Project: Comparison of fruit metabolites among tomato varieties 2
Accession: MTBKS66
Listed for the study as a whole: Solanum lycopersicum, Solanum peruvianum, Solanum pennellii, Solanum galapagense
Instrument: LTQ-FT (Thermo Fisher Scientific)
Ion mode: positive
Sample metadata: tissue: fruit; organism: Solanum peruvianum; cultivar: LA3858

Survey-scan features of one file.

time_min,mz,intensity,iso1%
43.57,308.001,2.0e4,-
43.57,382.030,1.6e4,-
43.57,541.615,1.2e4,-
43.57,469.348,9.8e3,-
43.57,760.561,8.6e3,-
43.57,1118.684,7.7e3,105
43.59,239.212,9.0e3,-
43.59,224.186,7.0e3,-
43.62,809.591,1.2e4,-
43.65,903.502,2.7e4,64
43.67,309.998,2.2e4,-
43.67,759.590,1.1e4,-
43.67,545.945,1.0e4,-
43.67,379.031,6.3e3,-
43.70,745.503,8.7e3,-
43.75,609.291,3.3e4,-
43.75,381.036,2.5e4,-
43.75,731.543,1.4e4,-
43.75,540.604,1.3e4,-
43.78,377.042,8.3e4,36
43.78,811.401,6.8e3,-
43.78,378.020,5.6e3,-
43.81,783.573,1.0e4,-
43.81,1254.540,9.8e3,-
43.81,1102.667,5.8e3,-
43.84,1140.620,7.1e3,-
43.87,236.184,7.5e4,-
43.87,309.998,1.9e4,-
43.87,710.397,1.9e4,-
43.87,808.587,1.8e4,-
43.87,810.884,1.2e4,-
43.87,698.486,1.2e4,-
43.87,311.995,1.0e4,-
43.90,235.175,9.9e3,-
43.90,760.558,7.7e3,-
43.93,609.242,6.7e3,-
43.95,236.184,8.4e4,-
43.95,382.030,1.4e4,-
43.95,1253.534,1.3e4,-
43.98,308.001,2.7e4,-
43.98,810.382,9.9e3,-
44.01,327.272,1.5e4,-
44.01,470.358,1.3e4,-
44.04,295.227,7.2e3,-
44.04,345.282,6.3e3,-
44.04,758.508,4.2e3,-
44.07,810.899,2.1e4,49
44.07,239.212,5.4e3,-
44.10,742.540,1.3e4,-
44.10,695.467,1.1e4,-
44.10,761.581,9.1e3,-
44.10,1139.614,6.4e3,-
44.13,812.423,9.4e3,-
44.16,541.617,1.3e4,-
44.16,469.347,9.3e3,-
44.16,236.178,5.7e3,-
44.18,540.621,7.9e3,-
44.18,541.608,3.5e3,-
44.21,540.938,1.1e4,-
44.21,345.282,8.6e3,-
44.21,379.043,6.3e3,-
44.24,810.435,9.6e3,-
44.24,610.298,6.5e3,-
44.27,381.036,2.4e4,-
44.27,1118.687,9.6e3,-
44.30,1101.660,9.6e3,-
44.30,540.956,7.5e3,-
44.33,611.275,5.4e3,-
44.36,779.570,2.0e4,-
44.39,759.557,1.8e4,-
44.39,941.624,1.5e4,-
44.39,1124.608,5.8e3,-
44.39,235.270,5.8e3,-
44.45,617.515,2.1e4,-
44.45,266.233,1.9e4,-
44.45,271.189,5.5e3,-
44.48,236.184,8.3e4,-
44.48,810.882,1.0e4,53
44.48,1119.689,5.0e3,-
44.51,376.023,3.9e3,-
44.54,309.998,2.3e4,-
44.54,339.253,1.4e4,-
44.54,780.571,1.0e4,-
44.54,811.400,8.2e3,-
44.54,610.215,8.1e3,-
44.57,327.272,1.3e4,-
44.57,394.315,9.0e3,-
44.60,541.282,3.7e4,-
44.62,308.001,2.4e4,-
44.62,1495.774,1.3e4,-
44.65,236.184,9.3e4,-
44.68,266.233,2.3e4,-
44.68,522.356,2.2e4,-
44.68,958.648,2.1e4,54
44.68,382.030,1.7e4,-
44.68,783.574,9.7e3,-
44.68,759.591,7.5e3,-
44.68,697.468,5.9e3,-
44.68,376.049,5.0e3,-
44.71,609.291,3.0e4,-
44.71,942.624,9.5e3,-
44.71,540.937,8.2e3,-
44.71,1132.737,8.1e3,-
44.71,609.242,7.2e3,-
44.71,609.309,6.8e3,-
44.80,726.360,9.7e3,-
44.80,810.558,7.3e3,-
44.83,309.998,1.8e4,-
44.83,818.414,1.2e4,-
44.83,237.187,6.0e3,-
44.83,235.190,4.3e3,-
44.86,540.938,1.3e4,-
44.86,311.995,8.8e3,-
44.89,345.282,1.4e4,-
44.92,809.589,9.4e3,-
44.92,541.618,8.7e3,-
44.95,766.534,1.2e4,-
44.98,279.159,6.0e4,-
44.98,1101.662,1.1e4,-
45.01,239.212,8.4e3,-
45.04,724.413,3.1e4,44
45.07,247.118,2.0e4,-
45.07,722.508,1.4e4,-
45.07,539.619,9.9e3,-
45.07,280.163,9.7e3,-
45.07,235.175,6.6e3,-
45.10,540.604,1.6e4,-
45.10,351.290,1.5e4,-
45.12,811.401,7.0e3,-
45.15,377.043,7.0e4,-
45.18,695.467,9.3e3,-
45.21,397.384,8.4e3,-
45.21,731.542,6.1e3,-
45.24,279.160,6.0e4,-
45.27,309.998,2.3e4,-
45.27,812.420,9.7e3,-
45.30,377.042,9.0e4,-
45.30,460.415,1.4e4,-
45.30,376.023,5.3e3,-
45.33,381.036,3.0e4,-
45.33,724.412,2.2e4,-
45.33,327.272,1.4e4,-
45.33,368.425,1.3e4,-
45.33,469.347,8.6e3,-
45.33,610.297,8.5e3,-
45.33,236.178,6.7e3,-
45.36,678.479,2.4e4,-
45.39,349.238,1.5e4,-
45.39,726.362,1.0e4,-
45.42,380.042,7.8e3,-
45.45,810.937,6.6e3,-
45.48,382.030,1.7e4,-
45.48,443.388,1.4e4,-
45.51,634.454,2.5e4,-
45.51,297.243,2.2e4,-
45.51,540.604,1.2e4,-
45.51,377.046,8.5e3,-
45.51,369.301,8.3e3,-
45.51,380.043,6.8e3,-
45.54,634.442,6.2e3,-
45.62,353.269,1.7e4,-
45.62,235.175,6.5e3,-
45.62,611.276,4.9e3,-
45.65,377.042,8.9e4,-
45.65,237.138,1.2e4,-
45.65,1125.645,7.0e3,-
45.65,758.605,5.8e3,-
45.65,541.611,4.4e3,-
45.68,590.428,3.8e4,22
45.68,309.998,2.5e4,-
45.68,266.233,2.0e4,-
45.68,818.414,1.4e4,-
45.68,470.358,1.1e4,-
45.68,377.032,4.1e3,-
45.71,379.039,9.4e4,-
45.71,381.036,2.7e4,-
45.71,1254.544,1.1e4,-
45.71,590.416,9.1e3,-
45.71,1120.732,6.0e3,-
45.74,540.938,1.3e4,-
45.74,695.466,1.2e4,-
45.74,1118.686,6.5e3,-
45.77,541.618,1.2e4,-
45.80,759.557,1.4e4,-
45.80,810.381,1.2e4,-
45.80,1123.604,8.5e3,-
45.83,325.237,4.2e4,-
45.83,591.500,1.3e4,-
45.86,546.401,3.6e4,-
45.86,308.001,2.8e4,-
45.86,932.633,1.7e4,-
45.86,380.037,1.1e4,-
45.86,811.401,9.3e3,-
45.86,698.487,9.0e3,-
45.92,425.378,2.3e4,-
45.92,540.600,1.0e4,-
45.92,443.380,7.2e3,-
45.92,609.241,6.7e3,-
45.95,753.553,1.1e4,-
45.98,266.233,2.0e4,-
45.98,818.916,1.1e4,-
46.01,345.282,1.1e4,-
46.01,484.415,9.0e3,-
46.04,377.042,9.2e4,31
46.04,541.282,3.0e4,-
46.04,308.001,2.5e4,-
46.04,502.374,2.5e4,-
46.04,468.421,2.5e4,-
46.04,426.382,1.1e4,-
46.04,474.431,9.9e3,-
46.04,236.186,7.3e3,-
46.07,381.036,2.7e4,-
46.07,461.419,1.7e4,-
46.10,810.435,6.4e3,-
46.13,425.378,3.7e4,-
46.13,379.043,4.9e3,-
46.16,759.557,1.1e4,-
46.16,933.638,9.5e3,-
46.19,367.284,1.9e4,-
46.19,458.348,1.4e4,-
46.19,378.020,5.6e3,-
46.22,382.030,1.8e4,-
46.22,818.415,1.2e4,-
46.22,541.614,1.1e4,-
46.22,460.408,1.0e4,-
46.22,311.995,9.0e3,-
46.25,744.555,1.1e4,-
46.25,1139.614,1.1e4,-
46.25,810.883,9.5e3,-
46.25,1125.647,5.0e3,-
46.28,460.416,7.4e4,-
46.28,367.285,4.8e4,-
46.28,443.389,4.1e4,36
46.34,818.916,1.3e4,-
46.34,1051.670,9.6e3,-
46.34,376.023,6.5e3,-
46.40,784.588,6.7e3,-
46.45,756.539,5.4e3,-
46.48,610.302,7.3e3,-
46.48,541.272,7.1e3,-
46.48,378.020,5.0e3,-
46.48,235.185,5.0e3,-
46.51,427.394,6.1e4,-
46.51,540.604,1.6e4,-
46.51,345.282,9.0e3,-
46.54,236.184,8.7e4,-
46.54,461.419,1.7e4,-
46.54,1140.619,1.0e4,-
46.54,460.409,9.5e3,-
46.54,1123.601,8.7e3,-
46.54,540.622,6.1e3,-
46.54,709.482,5.1e3,-
46.63,382.030,1.6e4,-
46.66,609.291,3.2e4,-
46.69,236.184,9.0e4,-
46.72,427.394,8.9e4,31
46.72,367.283,1.4e4,-
46.72,311.995,8.6e3,-
46.75,783.574,1.4e4,-
46.80,446.408,1.5e4,-
46.80,427.388,1.2e4,-
46.83,309.998,2.5e4,-
46.83,758.588,8.4e3,-
46.83,236.178,7.4e3,-
46.86,349.274,3.9e4,-
46.86,975.559,3.5e4,74
46.86,308.001,2.4e4,-
46.86,716.568,1.7e4,-
46.86,818.915,1.2e4,-
46.86,540.939,1.0e4,-
46.86,1125.647,8.4e3,-
46.89,445.405,4.6e4,-
46.89,758.539,1.3e4,-
46.89,810.437,7.1e3,-
46.89,235.175,6.9e3,-
46.92,1119.732,1.5e4,-
46.92,378.018,6.8e3,-
46.92,445.398,6.7e3,-
46.94,323.258,3.2e4,-
46.94,266.233,2.1e4,-
46.94,1101.656,1.0e4,-
46.94,759.556,1.0e4,-
46.94,380.042,9.5e3,-
46.97,403.233,2.3e4,-
46.97,378.045,8.6e3,-
47.00,235.182,4.1e4,-
47.00,541.282,2.7e4,-
47.03,381.036,2.5e4,-
47.03,1254.537,1.1e4,-
47.03,611.183,6.2e3,-
47.06,470.358,1.1e4,-
47.06,726.361,1.1e4,-
47.06,1103.708,1.1e4,-
47.06,1124.720,6.8e3,-
47.09,309.998,2.0e4,-
47.09,1126.691,9.4e3,-
47.09,283.206,9.3e3,-
47.09,1124.609,6.0e3,-
47.12,610.298,7.6e3,-
47.12,546.278,6.9e3,-
47.12,376.023,5.3e3,-
47.15,345.282,7.6e3,-
47.18,610.187,1.8e4,-
47.23,307.227,2.5e4,-
47.23,541.617,7.3e3,-
47.23,469.348,6.5e3,-
47.26,1125.648,8.2e3,-
47.32,541.282,2.5e4,-
47.32,818.915,1.4e4,-
47.32,553.262,1.0e4,-
47.35,1254.539,1.0e4,-
47.38,309.998,2.1e4,-
47.41,236.184,8.5e4,-
47.44,311.995,9.8e3,-
47.44,611.183,5.7e3,-
47.47,728.570,1.2e4,-
47.47,540.940,9.1e3,-
47.50,698.559,5.5e4,-
47.50,644.495,6.1e3,-
47.54,381.036,2.4e4,-
47.54,698.487,1.0e4,-
47.54,810.434,8.4e3,-
47.54,237.187,7.7e3,-
47.60,553.263,1.3e4,-
47.60,377.046,5.3e3,-
47.62,309.998,2.5e4,-
47.62,540.621,7.2e3,-
47.66,699.562,1.9e4,-
47.69,541.617,8.2e3,-
47.69,1102.665,7.0e3,-
47.72,540.938,1.0e4,-
47.72,236.178,8.8e3,-
47.75,309.998,2.5e4,-
47.75,600.468,1.0e4,-
47.75,1140.616,7.8e3,-
47.81,367.285,8.6e4,-
47.81,384.311,6.7e4,-
47.81,975.559,5.2e4,61
47.81,398.327,2.1e4,-
47.81,405.241,1.8e4,-
47.81,818.413,1.1e4,-
47.81,698.544,7.5e3,-
47.81,810.882,5.8e3,-
47.84,389.267,2.6e4,-
47.84,744.555,1.1e4,-
47.84,470.357,1.0e4,-
47.84,1123.600,8.2e3,-
47.87,1118.684,7.9e3,-
47.90,381.036,2.2e4,-
47.90,508.400,1.3e4,-
47.93,556.444,1.2e4,-
48.02,759.556,7.5e3,-
48.02,377.046,5.8e3,-
48.05,1140.620,6.9e3,-
48.08,469.347,8.2e3,-
48.11,236.184,9.4e4,-
48.11,512.417,1.1e4,-
48.11,784.589,9.4e3,-
48.14,468.421,3.8e4,34
48.14,468.414,9.9e3,-
48.16,376.050,6.3e3,-
48.19,355.284,2.4e4,-
48.19,726.361,1.2e4,-
48.22,782.570,3.0e4,-
48.22,551.397,1.3e4,-
48.22,609.240,8.4e3,-
48.22,759.557,6.2e3,-
48.25,374.259,1.6e4,-
48.25,649.560,1.6e4,-
48.25,337.274,1.5e4,-
48.25,611.277,9.4e3,-
48.25,609.309,7.1e3,-
48.28,236.178,6.5e3,-
48.28,658.511,6.4e3,-
48.31,468.390,1.4e4,-
48.31,541.616,1.0e4,-
48.31,811.400,8.7e3,-
48.37,1255.535,1.0e4,-
48.37,380.042,7.0e3,-
48.37,379.044,4.6e3,-
48.40,810.884,8.6e3,-
48.43,377.042,8.6e4,-
48.43,1101.660,9.0e3,-
48.46,540.621,7.7e3,-
48.49,424.364,2.0e4,-
48.52,702.538,1.2e4,-
48.52,381.032,6.8e3,-
48.55,376.023,7.6e3,-
48.55,609.311,6.6e3,-
48.58,553.263,1.0e4,-
48.64,308.003,2.0e4,-
48.64,1495.766,1.2e4,-
48.64,784.587,1.1e4,-
48.64,1123.717,8.7e3,-
48.64,235.185,6.0e3,-
48.67,752.443,4.3e4,29
48.67,540.938,1.2e4,-
48.70,382.030,1.8e4,-
48.70,380.338,1.4e4,-
48.70,247.118,1.1e4,-
